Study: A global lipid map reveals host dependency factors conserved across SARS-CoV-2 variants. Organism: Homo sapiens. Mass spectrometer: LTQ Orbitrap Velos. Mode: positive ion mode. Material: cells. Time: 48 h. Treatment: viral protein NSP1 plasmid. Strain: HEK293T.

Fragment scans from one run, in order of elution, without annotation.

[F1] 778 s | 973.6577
955.7706;54
917.6952;30
917.0499;38
909.3719;30
891.7484;60
888.9304;43
681.2332;34
617.3913;100
555.5617;54
463.2938;42

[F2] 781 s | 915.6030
898.5488;22
897.5555;100
857.6511;41
856.0514;23
835.8878;36
830.6271;32
811.6456;21
603.6868;24
569.4355;22
511.4172;33

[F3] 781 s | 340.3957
340.3972;100
312.3306;1
135.9314;1

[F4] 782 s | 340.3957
323.2133;39
322.3191;100
280.3277;11
259.1318;14
252.2691;18
228.2180;17
209.2004;11
199.1068;19
192.2069;16
101.0995;12

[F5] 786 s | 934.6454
899.6443;36
843.6024;10
787.3546;18
749.2496;100
747.9117;18
731.4359;36
693.2040;43
637.1974;12
583.5953;8
527.3572;8

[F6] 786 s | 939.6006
661.4589;100
639.5128;5
631.4643;12

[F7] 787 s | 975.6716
958.8251;69
957.7442;85
941.6844;40
939.4453;52
918.5634;46
917.4651;87
915.4653;100
893.4265;93
761.4205;37
649.6577;37

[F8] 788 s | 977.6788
977.6835;22
959.3416;35
917.6204;30
915.9357;27
899.6916;22
895.2071;100
885.4515;38
758.8874;30
717.5195;61
685.3308;59

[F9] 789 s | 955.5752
925.6215;14
899.6223;100
898.7322;9
895.6526;9
841.4739;8
788.4368;7
695.4282;24
677.2194;35
663.3650;34
579.4025;8

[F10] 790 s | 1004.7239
993.1468;32
986.2952;53
946.3101;42
928.5559;23
819.3188;100
801.3602;28
787.4753;36
760.6389;39
707.4445;25
641.7101;48

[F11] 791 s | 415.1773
309.1091;100
267.0338;17
249.0478;73
231.0815;44
219.0470;49
213.0759;18
201.0246;30
159.0262;73
148.9980;15
107.0168;86

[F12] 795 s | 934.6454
899.6860;21
805.4078;16
787.6196;10
749.3542;100
748.3317;16
731.4915;34
693.4952;30
692.8354;10
637.2855;10
527.4826;17

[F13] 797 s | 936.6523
901.6309;43
751.4225;59
750.4184;86
749.0043;30
733.4768;27
695.4893;23
694.4756;22
661.4053;58
659.3761;100
637.5306;33

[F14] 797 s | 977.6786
920.2519;89
918.5819;35
895.4729;100
891.8499;45
863.2880;40
859.6198;48
699.3891;78
685.4484;85
677.4063;35
638.9533;56

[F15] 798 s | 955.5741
899.5623;100
898.6627;11
843.4781;21
677.5492;10

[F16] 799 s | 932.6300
915.1465;96
900.4297;49
872.4485;35
787.4860;100
765.5548;56
676.2352;32
672.7119;84
669.5531;36
644.3047;35
635.2542;37

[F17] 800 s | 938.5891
896.7447;6
662.5134;49
661.4537;64
660.4571;100
659.4462;34
638.4888;18
632.5555;7
630.4811;11
629.3904;10
259.1634;7

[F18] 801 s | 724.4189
707.4225;9
706.5233;4
601.3131;33
525.3865;4
523.3036;26
495.2368;14
447.2326;5
419.2339;100
343.1855;28

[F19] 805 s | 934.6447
916.6846;100
902.3997;55
876.6824;55
874.6416;45
849.2652;67
791.1595;46
749.4191;70
731.5209;51
675.5190;48
370.1049;52

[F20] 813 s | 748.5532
730.5725;26
522.4034;100
504.4382;51
494.3375;78
476.4015;45
184.0545;79

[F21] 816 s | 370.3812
362.3580;5
353.3916;60
338.2310;6
328.0880;6
314.2704;6
310.3102;18
288.2981;6
282.3152;5
227.0790;100
169.1408;6

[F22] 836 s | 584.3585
567.4140;67
566.3426;100
528.2780;10
526.4827;6
523.5011;7
503.0021;22
441.3882;9
371.2659;20
259.2436;6
254.8975;6

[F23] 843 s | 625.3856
607.5220;7
464.1535;100
341.2308;7
340.2611;16
339.2759;21

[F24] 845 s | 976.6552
735.2391;12
734.5780;11
679.2067;31
678.5378;27
677.5480;8
623.0327;100
621.7136;11
569.2136;16
513.1613;9
457.1252;29

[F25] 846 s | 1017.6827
986.8365;32
981.7213;37
981.0215;28
957.8247;56
949.5782;100
945.3209;37
935.4741;37
881.7640;30
867.2864;55
793.3528;68

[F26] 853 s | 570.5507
553.4567;13
552.4774;13
496.4890;11
371.2224;9
272.2543;100
254.2725;21
225.2322;50
158.1810;6
151.1606;6
135.0278;8

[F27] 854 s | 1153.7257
1136.7727;69
1117.7085;27
1116.2158;25
1110.5781;48
1109.3365;32
1093.7325;100
1068.5845;25
1040.7196;24
1016.8901;29
879.4965;34

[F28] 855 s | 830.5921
813.5411;82
812.3298;100
772.3492;38
771.2388;33
743.6147;55
668.5714;28
667.9070;28
645.4551;97
571.6001;65
570.4975;55

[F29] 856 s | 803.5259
785.5117;100
743.5978;5
729.5181;9
649.5759;11
475.4089;7
465.2675;8
385.2259;38
339.2446;54
311.1766;14
293.2414;14

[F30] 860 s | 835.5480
592.5354;5
570.5507;28
266.0052;100
168.0278;22
120.9669;8

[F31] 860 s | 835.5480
737.5791;10
690.5737;21
592.6830;6
570.5751;46
265.9370;100

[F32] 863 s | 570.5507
570.5502;8
553.4428;18
552.3508;9
496.4841;10
328.3566;12
272.2542;100
254.3056;17
225.1253;44
149.0422;8
135.0385;13

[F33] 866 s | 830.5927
813.7424;45
812.6824;100
811.7535;41
804.5754;60
772.7066;50
771.7917;51
748.5306;65
645.6046;50
571.6592;72
570.7321;46

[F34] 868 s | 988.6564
747.1504;18
746.2800;11
691.1874;49
690.0841;19
635.0873;100
633.6940;23
581.2676;21
563.1600;6
525.2115;17
469.1898;27

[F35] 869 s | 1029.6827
969.6221;64
951.9755;40
947.5938;35
944.7401;31
943.7587;29
835.4865;37
751.5167;100
733.7723;36
729.4413;53
665.7711;31

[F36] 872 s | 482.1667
465.3270;11
464.4372;7
268.3038;10
255.2148;86
199.9067;21
173.0746;100

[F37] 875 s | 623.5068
623.5015;100
131.0861;35
123.1182;24
119.0858;36
109.1016;36
105.0707;25
97.1016;26
95.0860;57
93.0703;34
91.0546;54

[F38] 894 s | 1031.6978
1013.5724;88
971.6624;100
970.9840;60
969.9528;48
949.5214;75
913.6754;75
911.3834;40
853.5065;71
661.5759;51
449.2168;36

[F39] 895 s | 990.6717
731.4209;10
695.4539;21
675.3587;10
639.3976;19
583.3281;62
563.2325;25
527.2651;48
471.2037;100
323.1512;11
219.1757;45

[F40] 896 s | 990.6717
749.3657;17
748.6387;22
693.0795;77
691.8950;13
637.1857;100
636.5459;32
635.4724;13
583.2417;30
527.2103;21
471.1332;41

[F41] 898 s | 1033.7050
1015.4658;64
977.4518;62
975.4276;85
973.6152;67
965.4543;72
956.9908;100
948.6358;67
816.3905;82
690.4659;66
677.3018;70

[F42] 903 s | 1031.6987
1013.8737;71
973.4639;71
971.6844;86
949.6813;53
901.6365;56
879.6268;66
809.8220;61
737.6846;100
429.3223;75
425.2724;64

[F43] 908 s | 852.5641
286.9926;26
184.0746;100

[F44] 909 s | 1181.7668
1160.7170;100
1137.9298;37
1093.8019;50
1046.6163;41
903.5302;73
784.7114;58
657.3157;38
582.2003;50
514.2136;45
454.1241;35

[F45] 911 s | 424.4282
408.4662;9
407.4555;50
331.2290;8
329.2258;26
321.1878;15
306.1562;11
301.3152;100
225.1832;48
223.1096;7
105.1034;15

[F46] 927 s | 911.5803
894.3433;24
893.3993;24
853.6193;19
851.6736;16
843.6765;14
826.6707;47
791.8066;23
651.6169;100
650.6431;11
649.6213;21

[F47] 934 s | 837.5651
820.5311;9
819.2862;12
779.6622;8
778.6599;11
752.4509;6
750.4149;10
739.7312;5
652.4100;100
556.3167;12
552.4908;5

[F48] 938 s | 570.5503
496.5012;14
328.2820;14
272.2608;100
254.2676;20
225.1692;41
207.2456;4
172.1895;4
158.2074;4
149.1022;8
135.0181;9

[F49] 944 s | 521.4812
504.2971;40
503.4692;88
502.5680;100
491.2165;16
463.3484;19
453.2418;10
433.7735;10
265.2595;14
264.3179;20
256.3070;10

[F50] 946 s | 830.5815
813.5042;11
812.3577;18
810.4336;11
771.5755;22
744.5840;16
743.5720;100
574.4395;8
571.5801;15
570.6476;30
266.0004;7

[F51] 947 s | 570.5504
496.6024;11
328.3038;12
272.3222;100
271.3217;5
254.2950;21
225.2082;51
207.2601;5
149.1040;7
135.0673;10
121.1317;4

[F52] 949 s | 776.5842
758.4983;8
717.4757;18
593.5623;4
522.2985;100
504.3632;45
184.0329;36

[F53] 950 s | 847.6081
829.6554;41
789.5174;100
788.5686;52
787.7715;28
746.3412;53
648.5067;36
509.3406;53
459.2711;30
283.0289;51
222.0124;99

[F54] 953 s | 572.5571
555.4645;15
498.5222;24
329.3447;16
274.2645;59
273.2277;100
272.2362;77
254.2924;13
226.1291;48
225.2341;47
135.0808;16

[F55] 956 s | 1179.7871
1179.8044;100
1143.7590;50
1056.8035;43
1042.8323;44
1034.9265;41
1033.6163;42
874.2271;74
826.2314;49
825.5355;65
591.9927;57

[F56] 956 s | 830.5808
812.6158;19
773.6549;18
772.6032;100
771.4247;22
770.3118;15
744.5500;14
743.5445;91
645.4637;15
570.6503;22
183.9454;11

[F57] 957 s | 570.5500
496.4930;11
328.3712;13
272.3333;100
254.2828;21
225.2570;42
149.0691;5
137.1821;5
135.0574;11
123.1411;5
121.1129;6

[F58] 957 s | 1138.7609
843.5443;29
787.4794;35
731.4188;85
711.2828;10
675.3556;69
619.2926;67
563.2300;100
471.2396;10
415.1778;15
219.1752;44

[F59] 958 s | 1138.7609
896.8466;17
843.5181;13
841.0448;76
787.3392;18
785.0512;100
731.4155;68
729.0655;96
675.3493;52
619.2784;36
563.2164;33

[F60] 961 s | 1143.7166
1143.7290;100
922.6544;2
921.6066;4
899.4476;1
866.5330;7
865.5582;14
844.5861;1
843.5128;2
703.5897;1
647.3013;1

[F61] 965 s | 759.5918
741.5917;8
716.3730;25
701.4714;100
700.2963;15
618.4368;20
399.3279;23

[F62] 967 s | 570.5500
496.5559;14
328.4050;12
272.3203;100
254.2933;24
225.1667;57
158.2004;5
149.0879;10
137.0935;6
135.1108;9
123.1569;5

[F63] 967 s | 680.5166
186.0787;13
185.0780;29
184.0744;100

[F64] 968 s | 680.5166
186.0193;11
185.0257;26
184.0117;100

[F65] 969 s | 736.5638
719.5322;6
718.6415;15
678.5946;13
595.4702;100
340.3633;4
339.2922;7

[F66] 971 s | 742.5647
725.4916;7
724.3536;26
684.5799;8
683.4860;33
682.8502;11
619.2687;7
618.3437;70
591.7291;6
492.2183;8
184.0128;100

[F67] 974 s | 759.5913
741.6651;23
701.5828;100
700.4611;36
618.5248;20
593.8383;21
509.4704;11
504.2738;11
342.1427;11
340.8249;20
339.3202;15

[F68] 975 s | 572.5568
497.5619;13
329.3093;13
328.2980;10
274.2892;34
273.2824;100
272.2816;73
255.2724;19
254.2757;16
226.1694;40
225.1363;40

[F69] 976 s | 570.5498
496.4800;9
328.3593;10
272.2830;100
271.3406;5
254.2856;18
225.2108;47
207.1236;5
158.1485;5
149.1095;8
135.0832;10

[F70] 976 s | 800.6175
741.4495;16
713.4999;7
712.4921;5
617.4572;100
595.4752;25
513.2408;6
461.2584;7
460.2527;8
184.0744;12
146.9827;48

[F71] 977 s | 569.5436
496.7071;16
495.9126;17
271.3121;49
253.1811;14
225.2458;100
207.1066;32
163.1665;15
158.1942;11
151.1577;10
125.1283;11

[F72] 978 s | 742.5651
724.4500;21
686.7747;9
683.5090;46
655.5381;9
618.3935;67
606.5509;5
601.5169;7
570.6282;12
390.2597;6
184.0034;100

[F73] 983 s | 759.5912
748.1673;26
741.5773;72
716.5253;69
701.5594;100
700.5048;86
699.1719;28
559.4915;29
447.3278;57
433.2432;33
339.3023;28

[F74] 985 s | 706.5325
186.0788;12
185.0779;28
184.0743;100

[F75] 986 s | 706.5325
186.0424;14
185.0316;32
184.0431;100

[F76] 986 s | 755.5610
570.5485;20
222.0153;6
185.0778;15
184.0743;100

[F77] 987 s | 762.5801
615.4973;5
550.3373;13
482.2771;6
396.3533;5
323.9999;5
238.2754;5
225.0454;5
184.0744;100
144.8260;5
101.9596;5

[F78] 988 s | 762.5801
745.6208;8
744.7155;15
726.2429;9
704.5964;51
703.5773;10
621.6353;100
577.7066;14
550.3421;38
452.3875;12
184.0492;31

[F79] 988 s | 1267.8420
1233.5890;28
1210.9572;48
1199.6375;32
1194.2769;28
1193.5118;90
1191.9454;100
1164.0859;30
1087.8842;49
837.1894;43
745.3701;41

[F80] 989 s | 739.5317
680.4500;29
603.5474;100
475.2728;36
419.2181;24
401.2416;31
321.2872;24
303.2286;52
265.2000;62
247.2021;22
211.0444;24

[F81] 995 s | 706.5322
186.0788;12
185.0780;28
184.0745;100

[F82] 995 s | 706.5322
186.0454;14
185.0302;33
184.0464;100

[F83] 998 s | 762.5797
744.7308;6
704.5196;6
703.5047;8
621.4549;100
577.4694;8
184.0377;17

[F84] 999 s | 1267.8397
1267.8583;100
1249.8175;44
1211.8401;95
1210.4388;36
1209.6082;61
1135.2534;52
988.9737;44
915.3537;47
905.6642;78
726.6652;33

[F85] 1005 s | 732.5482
186.0328;12
185.0572;31
184.0685;100

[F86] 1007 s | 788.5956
788.5903;19
770.6487;25
730.5379;100
729.5535;28
728.5273;25
647.5789;56
603.4356;30
577.5345;9
476.4005;10
184.0269;32

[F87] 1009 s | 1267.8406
1267.8312;55
1209.5787;54
1097.6780;100
1041.6086;51
1040.6056;41
1013.3773;25
922.9384;16
804.4603;18
739.2069;18
726.8945;18

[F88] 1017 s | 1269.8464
1251.6777;36
1210.1002;39
1155.7594;47
1155.0272;67
1099.7943;61
1098.3937;77
1042.2616;57
1040.0922;41
986.7352;100
902.6741;39

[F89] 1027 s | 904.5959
904.5861;100
844.5013;35
760.6111;20
759.5374;34
743.5763;32
735.1281;29
621.4726;22
559.5144;24
341.3490;42
265.1775;28

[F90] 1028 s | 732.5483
186.0361;12
185.0440;30
184.0252;100

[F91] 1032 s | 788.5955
647.5098;8
603.5380;32
339.2903;5
265.2529;5
210.9768;5
184.0743;100

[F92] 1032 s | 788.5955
730.5010;14
647.4743;14
603.5533;100
184.0509;5

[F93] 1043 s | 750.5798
732.5607;27
707.4388;19
692.5130;24
691.5655;30
690.8799;13
609.4575;100
565.5557;13
437.1333;37
392.3785;14
184.0498;47

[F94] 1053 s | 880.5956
861.6016;7
822.5872;12
821.4771;21
820.4817;16
798.6541;4
793.4774;100
792.5748;8
740.6088;10
597.4625;4

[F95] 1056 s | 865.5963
847.5899;79
806.4972;9
805.4061;20
788.5738;8
783.6429;13
780.6066;17
778.4915;12
723.5431;13
680.5197;100
669.5560;9

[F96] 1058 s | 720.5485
720.5451;8
186.0788;12
185.0780;29
184.0744;100

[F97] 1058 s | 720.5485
596.5076;5
186.0486;11
185.0524;28
184.0519;100

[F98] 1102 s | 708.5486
186.0787;12
185.0779;27
184.0743;100

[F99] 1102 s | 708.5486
186.0625;12
185.0625;30
184.0685;100

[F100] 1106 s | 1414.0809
1354.8770;7
891.5823;6
890.5857;7
722.5669;8
721.6016;14
720.6117;7
708.5508;55
707.5968;100
706.5956;69

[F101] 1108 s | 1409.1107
889.5166;100
720.5496;10
706.5154;77
703.6101;55

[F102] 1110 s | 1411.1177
891.6011;88
890.6740;100
889.8475;53
889.0975;15
708.5553;54
707.5682;86
706.6246;50
705.6733;50
704.6300;62
703.6863;40

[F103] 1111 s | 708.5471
186.0185;16
185.0284;35
184.0004;100

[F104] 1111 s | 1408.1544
888.6370;41
887.6476;70
886.7721;39
886.1301;14
705.6813;61
704.6365;100
703.6292;79

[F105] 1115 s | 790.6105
732.6865;68
731.4761;8
649.5391;100
628.8486;6
610.5651;16
605.5965;23
603.7361;5
184.0330;50

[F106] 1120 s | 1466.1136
1407.0745;5
916.6697;6
748.6117;8
747.6298;14
746.5728;8
734.6193;52
733.6285;100
732.6790;54
732.0471;6

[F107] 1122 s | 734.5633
186.0623;10
185.0594;28
184.0509;100

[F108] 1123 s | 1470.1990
915.5756;100
914.9530;23
752.6405;4
746.4926;9
738.6280;64
738.0106;13
732.4844;96

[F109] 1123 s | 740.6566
722.6954;16
599.5917;7
186.0281;11
185.0250;26
184.0354;100

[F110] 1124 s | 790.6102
732.5386;100
731.5229;5
649.6213;25
605.5647;5
524.3413;12
184.0435;66

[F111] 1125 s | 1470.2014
917.6201;58
916.6504;100
915.6719;42
747.5862;10
740.6716;33
739.6576;56
738.6832;34
734.5856;40
733.5831;75
732.5452;51

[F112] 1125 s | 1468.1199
186.0789;12
185.0780;21
184.0745;100
125.0006;4

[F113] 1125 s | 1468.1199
1409.0520;7
917.7480;7
749.6536;8
748.6796;15
747.6845;13
736.6177;22
735.6166;68
734.6188;100
733.6174;68
732.6357;25

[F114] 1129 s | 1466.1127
1407.0658;6
916.6443;5
748.5967;9
747.5957;14
746.5215;10
734.5496;51
733.5682;100
732.5627;56

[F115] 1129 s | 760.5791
701.5596;9
577.5665;26
186.0788;9
185.0780;23
184.0745;100

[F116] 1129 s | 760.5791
701.5146;100
577.5958;4
185.0380;11
184.0495;47

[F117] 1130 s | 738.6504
721.6210;18
185.0516;18
184.0499;100

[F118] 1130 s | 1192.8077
1119.6427;100
1101.8496;41
1063.5695;83
1062.7208;40
1045.6638;76
1007.4268;74
1006.2596;35
989.5853;34
897.6870;43
841.6586;31
